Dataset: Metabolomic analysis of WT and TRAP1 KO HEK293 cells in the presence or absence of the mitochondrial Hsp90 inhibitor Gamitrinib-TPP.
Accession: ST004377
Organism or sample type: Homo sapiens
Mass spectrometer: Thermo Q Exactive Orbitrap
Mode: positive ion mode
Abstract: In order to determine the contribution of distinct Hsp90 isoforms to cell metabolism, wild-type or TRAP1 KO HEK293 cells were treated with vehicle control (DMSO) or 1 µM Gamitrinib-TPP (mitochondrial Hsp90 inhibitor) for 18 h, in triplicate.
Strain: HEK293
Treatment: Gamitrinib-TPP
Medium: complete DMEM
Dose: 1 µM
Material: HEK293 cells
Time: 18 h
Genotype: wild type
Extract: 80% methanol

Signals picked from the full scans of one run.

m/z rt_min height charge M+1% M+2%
81.045 0.16 1.4e6 - - -
83.060 0.27 1.6e6 - - -
81.045 0.41 1.4e6 - - -
116.118 0.41 1.4e6 1 6 -
95.060 0.41 5.3e5 - - -
81.045 0.54 1.4e6 - - -
83.060 0.58 1.6e6 - - -
81.045 0.74 1.5e6 - - -
83.060 0.76 1.5e6 - - -
83.060 0.98 1.7e6 - - -
81.045 0.98 1.5e6 - - -
88.112 1.00 4.1e5 1 5 -
95.060 1.05 5.5e5 - - -
83.060 1.36 1.7e6 - - -
81.045 1.38 1.4e6 - - -
81.045 1.58 1.4e6 - - -
81.045 1.71 1.5e6 - - -
102.103 1.87 3.1e5 - - -
74.096 1.91 5.7e5 1 5 -
680.480 1.95 4.2e5 1 49 12
542.353 1.99 5.2e5 1 28 7
484.311 2.01 7.8e5 1 23 5
498.327 2.01 4.9e5 1 31 6
528.338 2.01 4.0e5 1 26 7
354.285 2.03 3.7e7 1 18 2
83.060 2.03 3.2e6 - - -
384.295 2.03 2.0e6 1 19 3
760.584 2.03 8.8e5 1 43 12
440.285 2.03 7.9e5 1 22 5
758.569 2.03 7.3e5 1 45 -
382.243 2.03 6.0e5 1 18 -
426.270 2.03 5.6e5 1 23 -
786.600 2.03 4.3e5 1 45 16
782.568 2.03 3.7e5 1 52 -
359.240 2.03 3.5e5 1 18 -
415.211 2.05 4.7e6 1 26 5
432.238 2.05 4.3e6 1 27 5
437.193 2.05 1.1e6 1 28 4
732.553 2.05 8.6e5 1 49 13
473.264 2.05 4.2e5 1 27 -
453.167 2.05 3.3e5 1 24 -
338.217 2.05 3.1e5 1 21 -
890.450 2.33 3.3e6 1 58 19
171.149 2.33 7.0e5 1 9 -
922.476 2.41 7.2e5 1 59 21
83.060 2.48 2.5e6 - - -
81.045 2.50 1.4e6 - - -
81.045 2.63 1.4e6 - - -
192.159 2.81 3.8e5 1 10 -
160.076 2.83 5.8e5 - - -
227.175 2.83 4.4e5 1 13 -
114.091 2.85 1.1e7 1 7 -
128.953 2.85 3.6e5 - - -
83.060 2.89 1.8e6 - - -
81.045 2.89 1.5e6 - - -
195.123 2.89 4.1e5 1 9 -
81.045 3.09 1.5e6 - - -
267.145 3.12 1.9e6 1 12 1
151.097 3.12 7.0e5 1 6 -
81.045 3.20 1.5e6 - - -
125.071 3.25 1.0e6 - - -
83.060 3.27 1.7e6 - - -
298.097 3.38 1.7e6 1 11 4
79.021 3.38 9.2e5 - - -
83.060 3.49 1.6e6 - - -
123.055 3.56 3.4e6 1 8 1
81.045 3.58 1.5e6 - - -
130.159 3.60 6.3e5 - - -
95.060 3.62 5.4e5 - - -
83.060 3.67 1.6e6 - - -
81.045 3.67 1.5e6 - - -
83.060 3.71 1.6e6 - - -
81.045 3.78 1.5e6 - - -
83.060 3.91 1.6e6 - - -
167.093 3.93 2.2e6 1 8 -
81.045 3.93 1.5e6 - - -
126.066 4.13 3.1e5 - - -
134.060 4.22 4.4e5 - - -
83.060 4.24 2.2e6 - - -
95.060 4.24 5.5e5 - - -
81.045 4.29 1.6e6 - - -
83.060 4.35 2.4e6 - - -
214.088 4.37 3.9e5 1 10 -
170.081 4.39 2.2e7 1 9 1
152.071 4.39 2.6e6 1 9 -
134.060 4.39 7.1e5 1 8 -
83.060 4.44 2.4e6 - - -
81.045 4.46 1.4e6 - - -
168.066 4.56 4.0e5 - - -
83.060 4.59 1.7e6 - - -
95.060 4.63 5.3e5 - - -
81.045 4.65 1.5e6 - - -
125.071 4.70 8.8e5 - - -
246.170 5.01 2.3e6 1 13 1
81.045 5.12 1.4e6 - - -
83.060 5.23 1.6e6 - - -
81.045 5.37 1.3e6 - - -
130.159 5.41 6.4e5 - - -
232.154 5.59 1.1e7 1 12 1
83.060 5.59 2.0e6 - - -
81.045 5.59 1.4e6 - - -
95.060 5.68 4.6e5 - - -
136.062 5.72 1.3e6 1 6 -
114.066 6.01 8.9e6 1 4 -
136.048 6.01 8.4e5 1 5 -
227.125 6.01 6.7e5 1 9 -
598.263 6.12 4.6e5 2 72 -
599.270 6.32 5.5e5 2 64 -
83.060 6.34 2.3e6 - - -
218.139 6.36 2.3e7 1 11 1
158.118 6.36 8.6e5 1 9 -
240.121 6.36 3.3e5 1 13 -
128.954 6.81 7.6e5 - - -
104.992 6.87 4.2e5 - - -
83.060 6.92 1.7e6 - - -
166.079 7.02 4.1e5 - - -
83.060 7.04 2.2e6 - - -
397.111 7.04 3.8e5 1 22 -
166.086 7.06 6.5e7 1 10 -
120.081 7.06 4.5e6 1 7 -
210.050 7.06 2.0e6 1 10 -
114.091 7.06 1.9e6 - - -
207.113 7.06 5.8e5 1 12 -
190.086 7.06 3.9e5 1 11 -
262.165 7.08 3.4e5 - - -
83.060 7.10 2.2e6 - - -
86.096 7.12 1.0e6 - - -
104.992 7.12 4.2e5 - - -
132.096 7.16 3.1e5 - - -
104.071 7.21 3.9e5 - - -
81.045 7.27 1.4e6 - - -
173.128 7.27 1.0e6 1 9 -
132.102 7.29 9.6e7 1 7 -
86.096 7.29 5.0e6 1 6 -
133.099 7.29 3.8e5 - - -
130.159 7.31 5.7e5 - - -
137.046 7.31 4.4e5 1 8 -
130.086 7.31 3.8e5 1 11 27
204.123 7.33 3.2e7 1 9 1
242.100 7.33 4.0e6 1 9 1
140.068 7.33 8.3e5 - - -
132.097 7.33 6.2e5 - - -
226.105 7.33 3.7e5 1 10 -
83.060 7.35 2.4e6 - - -
291.070 7.35 4.6e5 1 11 -
220.118 7.37 5.9e6 1 10 -
264.082 7.39 4.8e5 1 10 -
118.086 7.41 1.4e7 1 6 -
140.068 7.41 1.1e6 1 6 -
104.992 7.45 4.6e5 - - -
124.087 7.49 8.8e5 - - -
198.087 7.56 2.0e6 1 9 -
132.107 7.60 6.4e5 - - -
132.102 7.64 9.0e7 1 0 -
133.105 7.64 6.1e6 1 3 -
86.096 7.64 6.0e6 1 5 -
176.066 7.64 1.3e6 1 6 -
255.119 7.64 3.8e5 - - -
124.087 7.68 8.5e5 - - -
171.076 7.68 4.9e5 1 8 -
162.076 7.72 4.1e5 1 7 -
104.992 7.79 5.2e5 1 3 -
350.121 7.83 3.3e5 1 18 -
328.139 7.85 9.3e5 - - -
188.071 7.98 2.6e6 1 11 -
159.092 7.98 4.8e5 1 10 -
205.097 8.00 4.9e6 1 12 1
83.060 8.00 1.8e6 - - -
249.061 8.00 4.1e5 1 15 -
294.154 8.02 1.8e6 1 13 2
150.058 8.04 1.9e7 1 0 5
133.032 8.04 2.4e6 1 6 5
141.066 8.04 6.6e5 1 7 -
194.022 8.04 5.6e5 1 6 4
316.136 8.04 4.8e5 1 16 -
104.053 8.04 3.6e5 1 5 -
151.062 8.06 1.1e6 1 2 4
135.003 8.17 5.7e5 1 3 -
128.954 8.36 7.8e5 - - -
222.005 8.36 4.1e5 1 8 -
181.028 8.47 2.1e6 - - -
162.050 8.52 5.0e5 1 9 -
119.089 8.58 1.5e6 1 2 -
72.081 8.58 1.4e6 1 5 -
116.074 8.58 7.0e5 - - -
116.076 8.58 3.9e5 - - -
116.066 8.58 3.7e5 - - -
118.086 8.60 2.7e7 1 0 -
170.092 8.62 1.9e6 - - -
160.034 8.62 9.6e5 1 7 -
234.077 8.64 3.0e5 1 11 -
116.071 8.66 7.7e7 1 0 -
117.074 8.66 4.4e6 1 7 -
70.065 8.66 1.1e6 - - -
215.040 8.66 3.2e5 - - -
325.038 8.68 9.0e5 - - -
170.092 8.70 2.5e6 1 10 1
174.014 8.70 1.1e6 1 6 -
303.056 8.70 5.2e5 - - -
116.067 8.72 4.1e5 - - -
